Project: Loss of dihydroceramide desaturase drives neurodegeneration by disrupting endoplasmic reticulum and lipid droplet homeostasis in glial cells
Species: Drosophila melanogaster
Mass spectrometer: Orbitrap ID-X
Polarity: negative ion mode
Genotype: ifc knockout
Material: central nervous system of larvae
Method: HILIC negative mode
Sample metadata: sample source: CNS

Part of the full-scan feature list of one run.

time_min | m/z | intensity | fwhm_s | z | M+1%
3.46 | 132.868 | 2.6e4 | 52 | - | -
3.49 | 91.022 | 6.1e4 | 15 | - | -
3.55 | 112.985 | 7.1e4 | 15 | - | -
3.55 | 128.035 | 5.3e4 | 17 | 1 | 6
3.58 | 288.779 | 2.5e4 | 56 | - | -
3.61 | 96.970 | 2.3e5 | 23 | - | -
3.68 | 96.970 | 2.2e5 | 6 | - | -
3.68 | 98.967 | 9.8e4 | 15 | - | -
3.74 | 112.985 | 7.6e4 | 19 | - | -
3.74 | 128.035 | 6.2e4 | 20 | 1 | 5
3.74 | 97.041 | 3.8e4 | 26 | - | -
3.74 | 92.928 | 2.8e4 | 13 | - | -
3.77 | 226.996 | 1.3e5 | 9 | 1 | 3
3.77 | 130.087 | 4.9e4 | 9 | 1 | 8
3.77 | 111.020 | 4.2e4 | 7 | - | -
3.80 | 93.009 | 1.2e5 | 41 | - | -
3.83 | 126.905 | 7.0e4 | 11 | - | -
3.83 | 91.030 | 4.7e4 | 26 | 1 | 3
3.83 | 68.014 | 2.6e4 | 37 | - | -
3.86 | 91.022 | 1.2e5 | 13 | 1 | 12
3.86 | 91.021 | 2.6e4 | 13 | - | -
3.92 | 83.025 | 5.0e4 | 24 | - | -
3.92 | 99.020 | 3.5e4 | 15 | - | -
3.95 | 126.905 | 6.9e4 | 17 | - | -
3.95 | 88.040 | 3.5e4 | 35 | - | -
3.99 | 94.981 | 3.6e5 | 45 | - | -
3.99 | 97.041 | 3.4e4 | 49 | - | -
4.02 | 166.054 | 1.4e5 | 18 | 1 | 5
4.08 | 94.981 | 3.4e5 | 11 | - | -
4.08 | 116.928 | 2.5e4 | 20 | - | -
4.11 | 166.054 | 1.5e5 | 11 | 1 | 4
4.17 | 99.020 | 3.8e4 | 36 | - | -
4.20 | 88.040 | 3.5e4 | 21 | - | -
4.20 | 116.928 | 2.9e4 | 17 | - | -
4.23 | 167.021 | 2.2e5 | 7 | 1 | 5
4.27 | 126.905 | 6.1e4 | 9 | - | -
4.27 | 167.018 | 2.6e4 | 7 | - | -
4.27 | 114.936 | 2.5e4 | 28 | - | -
4.33 | 91.030 | 4.3e4 | 15 | - | -
4.39 | 93.009 | 1.1e5 | 23 | - | -
4.45 | 203.083 | 8.4e4 | 9 | 1 | 9
4.45 | 88.040 | 3.5e4 | 11 | - | -
4.48 | 116.928 | 5.0e4 | 8 | - | -
4.58 | 94.981 | 3.5e5 | 17 | - | -
4.58 | 166.054 | 1.3e5 | 17 | - | -
4.64 | 175.025 | 1.8e5 | 11 | 1 | 5
4.64 | 175.022 | 2.6e4 | 11 | 1 | 19
4.67 | 88.040 | 3.8e4 | 15 | - | -
4.70 | 126.905 | 6.1e4 | 9 | - | -
4.70 | 114.056 | 5.2e4 | 7 | - | -
4.70 | 83.025 | 4.0e4 | 19 | - | -
4.70 | 99.020 | 3.8e4 | 49 | - | -
4.83 | 94.981 | 3.3e5 | 24 | - | -
4.83 | 166.054 | 1.4e5 | 9 | - | -
4.83 | 126.905 | 7.0e4 | 23 | - | -
4.83 | 112.985 | 4.3e4 | 9 | - | -
4.83 | 128.035 | 4.1e4 | 17 | 1 | 5
4.83 | 242.052 | 3.5e4 | 9 | - | -
4.92 | 94.981 | 2.9e5 | 8 | - | -
4.92 | 88.040 | 3.6e4 | 13 | - | -
4.95 | 195.051 | 5.4e4 | 11 | - | -
4.95 | 91.030 | 3.7e4 | 59 | 1 | 5
4.99 | 97.041 | 3.2e4 | 43 | - | -
5.05 | 112.985 | 4.1e4 | 17 | - | -
5.11 | 93.009 | 1.3e5 | 28 | - | -
5.11 | 180.067 | 1.0e5 | 8 | 1 | 6
5.17 | 91.022 | 1.1e5 | 11 | 1 | 9
5.17 | 83.025 | 3.2e4 | 13 | 1 | 3
5.27 | 181.072 | 6.6e4 | 11 | 1 | 5
5.30 | 94.981 | 3.1e5 | 13 | - | -
5.33 | 166.054 | 1.2e5 | 29 | - | -
5.33 | 126.905 | 5.8e4 | 15 | - | -
5.33 | 83.025 | 2.9e4 | 17 | - | -
5.40 | 91.022 | 1.1e5 | 19 | - | -
5.43 | 124.006 | 4.7e4 | 6 | 1 | 11
5.46 | 128.035 | 4.1e4 | 30 | 1 | 5
5.52 | 126.905 | 6.0e4 | 11 | - | -
5.52 | 99.020 | 3.9e4 | 8 | - | -
5.52 | 88.040 | 3.8e4 | 32 | - | -
5.56 | 112.985 | 4.2e4 | 34 | - | -
5.56 | 128.035 | 3.6e4 | 8 | - | -
5.59 | 118.051 | 7.2e4 | 8 | 1 | 4
5.65 | 94.981 | 3.3e5 | 21 | - | -
5.71 | 346.056 | 1.9e5 | 10 | 1 | 7
5.75 | 128.035 | 3.9e4 | 10 | - | -
5.78 | 91.022 | 1.1e5 | 17 | - | -
5.78 | 93.009 | 1.1e5 | 10 | - | -
5.78 | 126.905 | 5.6e4 | 10 | - | -
5.81 | 146.045 | 1.8e5 | 8 | 1 | 16
5.81 | 97.041 | 3.2e4 | 42 | - | -
5.81 | 146.044 | 3.0e4 | 8 | 1 | 14
5.81 | 83.025 | 2.9e4 | 26 | - | -
5.84 | 188.056 | 8.4e4 | 10 | 1 | 6
5.87 | 128.035 | 7.2e4 | 11 | 1 | 5
5.87 | 102.056 | 3.3e4 | 11 | 1 | 3
5.90 | 306.076 | 3.2e5 | 11 | 1 | 7
5.90 | 117.019 | 4.5e4 | 11 | 1 | 5
5.94 | 88.040 | 1.6e5 | 13 | 1 | 3
5.94 | 88.040 | 3.9e4 | 13 | 1 | 11
6.00 | 117.019 | 9.2e4 | 9 | 1 | 3
6.00 | 155.065 | 6.4e4 | 9 | 1 | 7
6.00 | 126.905 | 5.6e4 | 15 | - | -
6.00 | 93.046 | 5.3e4 | 9 | 1 | 4
6.00 | 91.030 | 2.8e4 | 13 | 1 | 5
6.03 | 154.060 | 1.5e5 | 15 | 1 | 7
6.03 | 174.038 | 9.4e4 | 9 | - | -
6.06 | 174.040 | 6.5e5 | 9 | 1 | 9
6.09 | 130.051 | 3.0e4 | 11 | 1 | 5
6.12 | 112.985 | 3.9e4 | 19 | - | -
6.15 | 145.061 | 4.8e4 | 7 | 1 | 16
6.18 | 132.030 | 3.1e5 | 7 | 1 | 4
6.18 | 126.905 | 5.7e4 | 9 | - | -
6.18 | 132.028 | 5.4e4 | 6 | - | -
6.21 | 145.062 | 1.9e5 | 7 | 1 | 4
6.21 | 131.046 | 9.9e4 | 7 | - | -
6.24 | 474.147 | 4.7e4 | 7 | - | -
6.27 | 487.179 | 1.1e5 | 7 | 1 | 17
6.27 | 126.905 | 8.2e4 | 7 | - | -
6.27 | 473.163 | 6.5e4 | 7 | - | -
6.27 | 128.035 | 5.2e4 | 27 | 1 | 6
6.27 | 662.102 | 3.9e4 | 9 | 1 | 23
6.27 | 829.296 | 3.2e4 | 7 | - | -
6.27 | 91.030 | 3.2e4 | 23 | - | -
6.27 | 83.025 | 3.1e4 | 18 | - | -
6.27 | 157.052 | 2.5e4 | 14 | - | -
6.27 | 113.036 | 2.4e4 | 29 | - | -
6.30 | 341.109 | 7.8e6 | 9 | 1 | 14
6.30 | 683.225 | 7.5e5 | 9 | 1 | 23
6.30 | 404.105 | 4.0e5 | 10 | 1 | 12
6.30 | 94.981 | 3.6e5 | 22 | - | -
6.30 | 384.115 | 3.1e5 | 9 | 1 | 13
6.30 | 255.233 | 1.8e5 | 36 | 1 | 16
6.30 | 91.022 | 1.5e5 | 31 | 1 | 7
6.30 | 93.009 | 1.5e5 | 33 | 1 | 3
6.30 | 94.980 | 7.3e4 | 22 | - | -
6.30 | 496.179 | 6.4e4 | 10 | 1 | 19
6.30 | 363.091 | 5.9e4 | 12 | 1 | 13
6.30 | 387.114 | 5.2e4 | 9 | 1 | 16
6.30 | 112.985 | 4.9e4 | 31 | - | -
6.30 | 270.813 | 3.1e4 | 12 | - | -
6.30 | 281.249 | 3.0e4 | 14 | - | -
6.30 | 130.087 | 3.0e4 | 16 | - | -
6.30 | 284.268 | 2.8e4 | 12 | - | -
6.30 | 173.495 | 2.7e4 | 7 | - | -
6.30 | 85.277 | 2.7e4 | 9 | - | -
6.30 | 98.025 | 2.5e4 | 20 | - | -
6.33 | 171.006 | 1.3e5 | 9 | - | -
6.33 | 88.040 | 5.9e4 | 20 | - | -
6.33 | 513.123 | 5.3e4 | 9 | 1 | 19
6.33 | 377.086 | 2.8e4 | 9 | 1 | 25
6.33 | 404.096 | 2.8e4 | 9 | - | -
6.33 | 119.025 | 2.6e4 | 69 | - | -
6.33 | 123.902 | 2.5e4 | 110 | - | -
6.36 | 99.020 | 4.1e4 | 53 | - | -
6.36 | 102.056 | 2.6e4 | 10 | - | -
6.39 | 489.147 | 9.9e4 | 7 | 1 | 18
6.39 | 74.025 | 4.6e4 | 46 | - | -
6.39 | 446.152 | 3.6e4 | 7 | - | -
6.42 | 147.030 | 6.5e5 | 5 | 1 | 6
6.42 | 147.028 | 1.1e5 | 5 | 1 | 5
6.42 | 104.035 | 7.9e4 | 7 | - | -
6.45 | 145.014 | 7.9e4 | 7 | 1 | 6
6.45 | 129.019 | 4.8e4 | 9 | - | -
6.45 | 96.970 | 3.5e4 | 10 | - | -
6.48 | 168.991 | 2.8e4 | 9 | - | -
6.57 | 214.049 | 2.4e5 | 10 | 1 | 5
6.57 | 93.009 | 1.1e5 | 11 | 1 | 3
6.57 | 166.054 | 5.1e4 | 17 | - | -
6.57 | 96.969 | 4.4e4 | 9 | - | -
6.57 | 99.020 | 3.9e4 | 26 | - | -
6.57 | 97.041 | 2.8e4 | 15 | - | -
6.60 | 126.905 | 5.1e4 | 11 | - | -
6.60 | 78.959 | 3.7e4 | 6 | - | -
6.63 | 258.039 | 2.6e4 | 8 | - | -
6.67 | 196.895 | 2.9e4 | 11 | - | -
6.70 | 194.946 | 5.0e5 | 8 | 1 | 0
6.70 | 93.009 | 8.5e4 | 11 | - | -
6.70 | 194.943 | 6.6e4 | 8 | - | -
6.70 | 158.925 | 4.2e4 | 8 | - | -
6.73 | 390.901 | 3.1e4 | 15 | - | -
6.73 | 176.933 | 2.5e4 | 8 | - | -
6.76 | 96.970 | 2.4e6 | 8 | 1 | 0
6.76 | 96.969 | 5.4e5 | 8 | 1 | 1
6.76 | 78.959 | 4.3e5 | 8 | - | -
6.76 | 292.924 | 2.9e5 | 15 | - | -
6.76 | 176.936 | 1.9e5 | 11 | - | -
6.76 | 78.958 | 1.1e5 | 8 | - | -
6.76 | 176.934 | 2.7e4 | 13 | - | -
6.86 | 78.959 | 3.2e5 | 25 | - | -
6.86 | 133.012 | 6.3e4 | 8 | 1 | 8
6.86 | 606.077 | 2.5e4 | 10 | 1 | 19
6.89 | 78.959 | 2.3e5 | 6 | - | -
6.92 | 133.014 | 7.0e5 | 13 | 1 | 4
6.92 | 133.013 | 1.3e5 | 13 | 1 | 4
6.95 | 115.004 | 3.4e4 | 8 | - | -
6.98 | 126.905 | 4.6e4 | 21 | - | -
7.02 | 91.022 | 1.1e5 | 12 | - | -
7.05 | 94.981 | 1.4e5 | 10 | - | -
7.05 | 99.020 | 3.3e4 | 13 | - | -
7.14 | 93.009 | 1.1e5 | 11 | - | -
7.14 | 128.035 | 3.2e4 | 17 | - | -
7.17 | 126.905 | 4.7e4 | 11 | - | -
7.21 | 426.023 | 7.3e4 | 11 | 1 | 7
7.21 | 259.023 | 4.1e4 | 19 | - | -
7.27 | 91.030 | 2.6e4 | 42 | - | -
7.27 | 116.035 | 2.6e4 | 19 | - | -
7.30 | 83.025 | 2.4e4 | 21 | - | -
7.33 | 126.905 | 5.4e4 | 23 | - | -
7.37 | 94.981 | 1.6e5 | 36 | - | -
7.37 | 88.040 | 4.2e4 | 50 | - | -
7.37 | 116.928 | 2.5e4 | 15 | - | -
7.40 | 91.022 | 1.3e5 | 27 | - | -
7.40 | 112.985 | 3.6e4 | 54 | - | -
7.49 | 99.020 | 4.1e4 | 33 | - | -
7.52 | 116.928 | 5.6e4 | 21 | - | -
7.52 | 98.025 | 2.4e4 | 15 | - | -
7.56 | 128.035 | 3.5e4 | 19 | - | -
7.56 | 91.030 | 2.6e4 | 8 | - | -
7.59 | 116.035 | 3.7e4 | 31 | 1 | 4
7.62 | 94.981 | 1.6e5 | 8 | - | -
7.62 | 91.022 | 1.3e5 | 17 | - | -
7.62 | 194.906 | 2.9e4 | 17 | - | -
7.65 | 96.960 | 7.2e4 | 13 | - | -
7.72 | 88.040 | 4.2e4 | 13 | - | -
7.72 | 138.971 | 3.8e4 | 8 | - | -
7.75 | 259.023 | 1.3e5 | 10 | 1 | 5
7.75 | 99.020 | 3.9e4 | 11 | - | -
7.75 | 128.035 | 3.7e4 | 21 | - | -
7.81 | 88.988 | 1.3e5 | 6 | 1 | 2
7.81 | 126.905 | 5.1e4 | 21 | - | -
7.81 | 112.985 | 3.6e4 | 13 | - | -
7.81 | 88.987 | 3.1e4 | 6 | 1 | 8
7.88 | 83.025 | 2.6e4 | 21 | - | -
7.91 | 96.960 | 1.2e5 | 17 | - | -
7.91 | 99.020 | 4.1e4 | 17 | - | -
7.94 | 88.040 | 4.4e4 | 13 | 1 | 3
7.97 | 98.956 | 4.1e4 | 8 | - | -
8.04 | 98.956 | 5.2e4 | 8 | - | -
8.07 | 253.071 | 3.5e4 | 10 | 1 | 7
8.10 | 184.986 | 2.6e4 | 17 | - | -
8.16 | 94.981 | 1.6e5 | 23 | - | -
8.16 | 126.905 | 5.1e4 | 11 | - | -
8.16 | 88.040 | 4.1e4 | 10 | - | -
8.16 | 94.980 | 3.4e4 | 34 | - | -
8.16 | 97.041 | 3.0e4 | 63 | - | -
8.19 | 83.025 | 2.7e4 | 13 | - | -
8.23 | 128.035 | 3.6e4 | 19 | - | -
8.23 | 74.025 | 2.7e4 | 8 | - | -
8.23 | 93.001 | 2.4e4 | 8 | - | -
8.26 | 88.040 | 4.2e4 | 15 | - | -
8.26 | 112.985 | 3.6e4 | 27 | - | -
8.32 | 97.041 | 3.1e4 | 25 | - | -
8.35 | 93.009 | 1.2e5 | 40 | 1 | 4
8.35 | 126.905 | 5.3e4 | 13 | - | -
8.35 | 93.001 | 2.5e4 | 11 | 1 | 3
8.39 | 94.981 | 1.7e5 | 19 | - | -
8.39 | 99.020 | 4.6e4 | 36 | 1 | 3
8.39 | 74.025 | 2.7e4 | 69 | - | -
8.42 | 83.025 | 2.7e4 | 17 | - | -
8.61 | 88.040 | 4.2e4 | 11 | - | -
8.61 | 174.956 | 3.0e4 | 29 | - | -
8.67 | 91.021 | 3.0e4 | 11 | - | -
8.67 | 93.001 | 2.6e4 | 17 | - | -
8.70 | 94.981 | 1.6e5 | 29 | - | -
8.70 | 126.905 | 5.1e4 | 23 | - | -
8.74 | 99.020 | 4.2e4 | 54 | - | -
8.77 | 97.041 | 3.1e4 | 15 | - | -
8.77 | 91.030 | 2.6e4 | 10 | - | -
8.77 | 83.025 | 2.5e4 | 17 | - | -
8.86 | 174.956 | 1.3e5 | 11 | - | -
8.86 | 83.025 | 2.5e4 | 33 | - | -
8.90 | 91.022 | 1.5e5 | 73 | - | -
8.90 | 93.001 | 2.6e4 | 23 | - | -
8.93 | 97.041 | 2.9e4 | 8 | - | -
8.96 | 191.020 | 2.6e4 | 36 | 1 | 7
8.99 | 174.956 | 2.1e5 | 8 | - | -
8.99 | 126.905 | 5.0e4 | 11 | - | -
9.02 | 93.009 | 1.2e5 | 61 | 1 | 4
9.02 | 116.928 | 7.9e4 | 6 | - | -
9.02 | 112.985 | 3.5e4 | 27 | - | -
9.02 | 194.906 | 2.6e4 | 10 | - | -
9.02 | 196.939 | 2.5e4 | 21 | - | -
9.02 | 91.030 | 2.4e4 | 8 | - | -
9.12 | 97.041 | 2.9e4 | 23 | - | -
9.15 | 156.946 | 2.3e5 | 19 | - | -
9.15 | 112.985 | 3.1e4 | 8 | - | -
9.18 | 88.040 | 4.3e4 | 34 | - | -
9.25 | 174.957 | 3.6e5 | 15 | - | -
9.31 | 196.939 | 3.3e4 | 23 | - | -
9.34 | 156.946 | 2.9e5 | 12 | - | -
9.34 | 156.944 | 4.8e4 | 21 | - | -
9.34 | 93.001 | 2.8e4 | 25 | - | -
9.47 | 174.957 | 3.9e5 | 19 | - | -
9.47 | 94.981 | 1.2e5 | 29 | - | -
9.47 | 128.035 | 3.6e4 | 84 | - | -
9.47 | 74.025 | 2.5e4 | 8 | - | -
9.53 | 96.970 | 2.8e4 | 8 | - | -
9.69 | 94.980 | 1.2e5 | 8 | - | -
9.69 | 88.040 | 4.1e4 | 38 | - | -
9.69 | 93.001 | 2.8e4 | 21 | - | -
9.73 | 126.905 | 4.5e4 | 34 | - | -
9.73 | 94.980 | 2.6e4 | 46 | - | -
9.76 | 174.957 | 4.3e5 | 17 | - | -
9.76 | 156.946 | 3.1e5 | 25 | 1 | 1
9.76 | 91.022 | 1.5e5 | 42 | - | -
9.76 | 97.041 | 2.8e4 | 31 | 1 | 5
9.79 | 112.985 | 3.3e4 | 29 | - | -
9.82 | 93.009 | 1.2e5 | 29 | - | -
9.82 | 99.020 | 4.0e4 | 38 | - | -
9.82 | 83.025 | 2.8e4 | 27 | - | -
9.89 | 91.022 | 1.6e5 | 11 | - | -
9.89 | 93.009 | 1.1e5 | 11 | - | -
9.92 | 94.981 | 1.2e5 | 19 | - | -
9.92 | 196.939 | 3.2e4 | 38 | - | -
10.01 | 93.009 | 1.2e5 | 10 | - | -
10.01 | 99.020 | 4.0e4 | 40 | - | -
10.05 | 174.957 | 4.2e5 | 19 | - | -
10.24 | 156.946 | 3.2e5 | 29 | - | -
10.24 | 91.022 | 1.5e5 | 12 | - | -
10.24 | 83.025 | 2.4e4 | 19 | - | -
10.27 | 350.921 | 4.8e4 | 111 | - | -
10.27 | 196.939 | 3.5e4 | 23 | - | -
10.40 | 93.009 | 1.2e5 | 29 | - | -
10.43 | 94.981 | 1.2e5 | 25 | - | -
10.43 | 126.905 | 4.7e4 | 35 | - | -
10.43 | 93.001 | 3.0e4 | 29 | - | -
10.49 | 99.020 | 4.0e4 | 13 | - | -
10.49 | 238.892 | 3.9e4 | 10 | - | -
10.49 | 97.041 | 2.9e4 | 31 | - | -
10.53 | 94.980 | 2.5e4 | 6 | - | -
10.56 | 174.957 | 4.2e5 | 10 | 1 | 1
10.56 | 91.021 | 3.3e4 | 8 | - | -
10.59 | 91.022 | 1.6e5 | 42 | - | -
10.59 | 74.025 | 2.5e4 | 79 | - | -
10.72 | 88.040 | 4.0e4 | 21 | - | -
10.72 | 94.980 | 2.5e4 | 15 | - | -
10.75 | 156.946 | 2.9e5 | 8 | - | -
10.75 | 91.022 | 1.6e5 | 10 | - | -
10.75 | 94.981 | 1.2e5 | 15 | - | -
10.75 | 93.001 | 3.1e4 | 23 | - | -
10.78 | 174.957 | 3.9e5 | 19 | - | -
10.88 | 93.009 | 1.2e5 | 15 | - | -
10.88 | 173.104 | 6.2e4 | 8 | - | -
10.91 | 91.022 | 1.7e5 | 8 | - | -
10.91 | 91.021 | 3.8e4 | 8 | - | -
10.94 | 173.104 | 1.1e5 | 10 | - | -
11.07 | 93.001 | 3.1e4 | 12 | - | -
11.07 | 112.985 | 3.0e4 | 31 | - | -
11.10 | 93.009 | 1.2e5 | 21 | - | -
11.10 | 128.035 | 3.3e4 | 23 | 1 | 7
11.17 | 156.946 | 2.9e5 | 25 | 1 | 1
11.20 | 91.022 | 1.7e5 | 23 | - | -
11.20 | 99.020 | 4.2e4 | 93 | - | -
11.20 | 88.040 | 4.0e4 | 17 | - | -
11.23 | 174.957 | 4.1e5 | 19 | 1 | 1
11.23 | 128.035 | 3.4e4 | 17 | - | -
11.23 | 196.938 | 3.4e4 | 10 | - | -
11.23 | 97.041 | 3.0e4 | 58 | - | -
11.26 | 94.981 | 1.2e5 | 29 | - | -
11.30 | 88.040 | 4.0e4 | 25 | - | -
11.30 | 83.025 | 2.7e4 | 89 | - | -
11.33 | 126.905 | 4.3e4 | 39 | - | -
11.33 | 93.001 | 3.3e4 | 31 | - | -
11.46 | 94.981 | 1.1e5 | 8 | - | -
11.46 | 74.025 | 2.5e4 | 164 | - | -
11.49 | 91.022 | 1.7e5 | 29 | - | -
11.49 | 93.009 | 1.2e5 | 45 | 1 | 4
11.49 | 128.035 | 3.2e4 | 12 | - | -
11.49 | 116.928 | 2.5e4 | 8 | - | -
11.52 | 174.957 | 3.9e5 | 8 | 1 | 1
11.55 | 126.905 | 4.1e4 | 23 | - | -
11.59 | 93.009 | 1.1e5 | 8 | - | -
11.68 | 128.035 | 3.4e4 | 21 | - | -
11.68 | 97.041 | 3.0e4 | 47 | - | -
11.75 | 88.040 | 4.0e4 | 15 | - | -
11.75 | 93.001 | 3.3e4 | 15 | - | -
11.75 | 100.985 | 2.6e4 | 52 | - | -
11.78 | 126.905 | 3.9e4 | 41 | - | -
11.78 | 112.985 | 2.9e4 | 54 | - | -
11.84 | 91.022 | 1.7e5 | 12 | - | -
11.94 | 188.938 | 2.5e5 | 9 | - | -
11.94 | 188.936 | 3.4e4 | 11 | - | -
11.97 | 162.959 | 4.1e5 | 5 | - | -
12.00 | 196.939 | 9.7e4 | 24 | - | -
12.00 | 184.967 | 7.2e4 | 7 | - | -
12.00 | 268.920 | 4.8e4 | 11 | - | -
12.00 | 202.952 | 4.7e4 | 7 | - | -
12.00 | 258.913 | 4.1e4 | 20 | - | -
12.03 | 166.957 | 1.4e6 | 12 | 1 | 2
12.03 | 400.868 | 6.4e5 | 10 | 1 | 2
12.03 | 122.967 | 6.0e5 | 12 | 1 | 1
12.03 | 347.886 | 1.7e5 | 10 | 1 | 3
12.03 | 440.861 | 1.6e5 | 10 | 1 | 4
12.03 | 94.981 | 1.3e5 | 66 | - | -
12.03 | 367.882 | 1.2e5 | 10 | 1 | 4
12.03 | 122.966 | 1.1e5 | 12 | 1 | 5
12.03 | 506.833 | 9.7e4 | 10 | 1 | 6
12.03 | 272.922 | 7.2e4 | 12 | 1 | 3
12.03 | 171.960 | 3.9e4 | 12 | - | -
12.03 | 150.962 | 3.4e4 | 16 | - | -
